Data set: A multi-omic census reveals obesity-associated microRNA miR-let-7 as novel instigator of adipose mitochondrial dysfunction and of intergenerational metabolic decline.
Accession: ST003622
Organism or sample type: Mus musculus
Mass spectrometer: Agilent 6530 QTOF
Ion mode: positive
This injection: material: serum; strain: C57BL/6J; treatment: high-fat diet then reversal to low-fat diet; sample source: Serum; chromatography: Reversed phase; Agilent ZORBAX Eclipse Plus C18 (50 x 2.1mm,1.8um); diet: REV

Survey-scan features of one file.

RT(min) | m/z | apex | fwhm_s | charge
7.32 | 379.266 | 7.8e2 | 4 | -
7.32 | 271.156 | 6.7e2 | 14 | -
7.32 | 678.471 | 7.7e2 | 4 | -
7.33 | 978.614 | 8.6e2 | 6 | -
7.33 | 391.286 | 8.9e2 | 7 | -
7.34 | 443.308 | 1.6e3 | 3 | -
7.34 | 135.003 | 7.6e2 | 10 | -
7.35 | 501.171 | 7.8e2 | 8 | -
7.35 | 273.172 | 7.1e2 | 3 | -
7.35 | 158.152 | 8.0e2 | 9 | -
7.35 | 145.114 | 7.5e2 | 3 | -
7.36 | 379.264 | 9.2e2 | 14 | -
7.36 | 64.082 | 9.0e2 | 7 | -
7.36 | 276.165 | 8.9e2 | 11 | -
7.36 | 441.524 | 8.3e2 | 4 | -
7.36 | 918.393 | 7.2e2 | 5 | -
7.37 | 901.423 | 2.4e3 | 6 | 1
7.37 | 896.472 | 1.6e3 | 5 | 1
7.37 | 917.398 | 1.2e3 | 6 | 1
7.37 | 319.230 | 9.9e2 | 2 | -
7.37 | 859.605 | 3.7e3 | 25 | -
7.37 | 458.278 | 1.2e3 | 8 | -
7.37 | 861.611 | 7.9e2 | 8 | -
7.37 | 894.486 | 7.6e2 | 4 | -
7.38 | 417.298 | 1.4e3 | 30 | -
7.38 | 124.085 | 8.5e2 | 3 | -
7.38 | 121.168 | 1.1e3 | 8 | -
7.39 | 319.224 | 1.3e3 | 5 | -
7.39 | 145.080 | 1.3e3 | 9 | -
7.39 | 276.169 | 9.5e2 | 6 | -
7.39 | 257.304 | 9.1e2 | 8 | -
7.39 | 361.218 | 9.0e2 | 5 | -
7.39 | 384.275 | 8.7e2 | 2 | -
7.39 | 352.331 | 7.8e2 | 4 | -
7.39 | 410.341 | 6.9e2 | 3 | -
7.39 | 570.598 | 6.9e2 | 8 | -
7.40 | 121.137 | 2.0e3 | 3 | -
7.40 | 447.346 | 1.6e3 | 17 | -
7.40 | 217.106 | 1.5e3 | 32 | -
7.40 | 430.917 | 7.5e2 | 20 | -
7.40 | 145.120 | 6.8e2 | 3 | -
7.41 | 480.237 | 1.2e3 | 12 | -
7.41 | 407.209 | 7.1e2 | 8 | -
7.41 | 357.280 | 6.8e2 | 3 | -
7.41 | 369.126 | 2.2e3 | 2 | -
7.41 | 899.613 | 7.9e2 | 4 | -
7.41 | 997.699 | 7.2e2 | 16 | -
7.42 | 90.977 | 2.4e3 | 66 | -
7.42 | 434.334 | 1.7e3 | 32 | -
7.42 | 270.244 | 1.1e3 | 2 | -
7.42 | 229.272 | 8.7e2 | 11 | -
7.42 | 339.273 | 8.4e2 | 6 | -
7.43 | 523.359 | 2.0e3 | 10 | -
7.43 | 544.339 | 3.3e3 | 9 | 1
7.44 | 854.581 | 3.9e3 | 3 | 1
7.44 | 923.022 | 1.2e3 | 3 | 1
7.45 | 195.125 | 8.6e2 | 7 | -
7.45 | 80.948 | 6.9e2 | 8 | -
7.46 | 815.513 | 2.8e3 | 3 | 1
7.46 | 831.479 | 1.4e3 | 4 | 1
7.46 | 341.281 | 1.0e3 | 9 | -
7.46 | 944.994 | 7.5e2 | 15 | -
7.46 | 831.491 | 1.7e3 | 3 | -
7.46 | 342.374 | 1.2e3 | 11 | -
7.46 | 399.263 | 1.2e3 | 2 | -
7.46 | 229.273 | 9.7e2 | 6 | -
7.46 | 901.432 | 8.5e2 | 6 | -
7.47 | 894.480 | 1.5e3 | 2 | -
7.47 | 391.282 | 1.0e3 | 12 | -
7.47 | 483.246 | 9.6e2 | 3 | -
7.47 | 357.271 | 7.2e2 | 2 | -
7.48 | 771.486 | 3.2e3 | 4 | 1
7.48 | 787.459 | 1.7e3 | 4 | -
7.48 | 341.356 | 6.7e2 | 4 | -
7.48 | 121.173 | 9.9e2 | 2 | -
7.48 | 276.166 | 9.5e2 | 1 | -
7.48 | 518.323 | 8.4e2 | 3 | -
7.48 | 100.184 | 7.3e2 | 4 | -
7.48 | 769.544 | 7.2e2 | 4 | -
7.49 | 727.459 | 3.2e3 | 3 | 1
7.49 | 158.964 | 1.2e3 | 14 | -
7.49 | 263.076 | 9.7e2 | 8 | -
7.49 | 65.019 | 9.1e2 | 5 | -
7.49 | 501.163 | 8.0e2 | 6 | -
7.49 | 298.344 | 7.6e2 | 6 | -
7.49 | 743.434 | 1.5e3 | 3 | 1
7.49 | 516.358 | 9.3e2 | 3 | -
7.49 | 788.472 | 6.9e2 | 2 | -
7.49 | 360.337 | 6.9e2 | 3 | -
7.49 | 997.681 | 6.9e2 | 3 | -
7.50 | 341.287 | 1.2e3 | 5 | -
7.50 | 480.234 | 1.2e3 | 2 | -
7.50 | 744.435 | 8.7e2 | 2 | -
7.50 | 304.299 | 8.5e2 | 11 | -
7.50 | 178.123 | 7.7e2 | 23 | -
7.51 | 683.434 | 3.1e3 | 3 | 1
7.52 | 699.409 | 1.2e3 | 4 | 1
7.52 | 546.395 | 9.3e2 | 3 | -
7.52 | 472.323 | 8.2e2 | 2 | -
7.52 | 332.333 | 7.0e2 | 8 | -
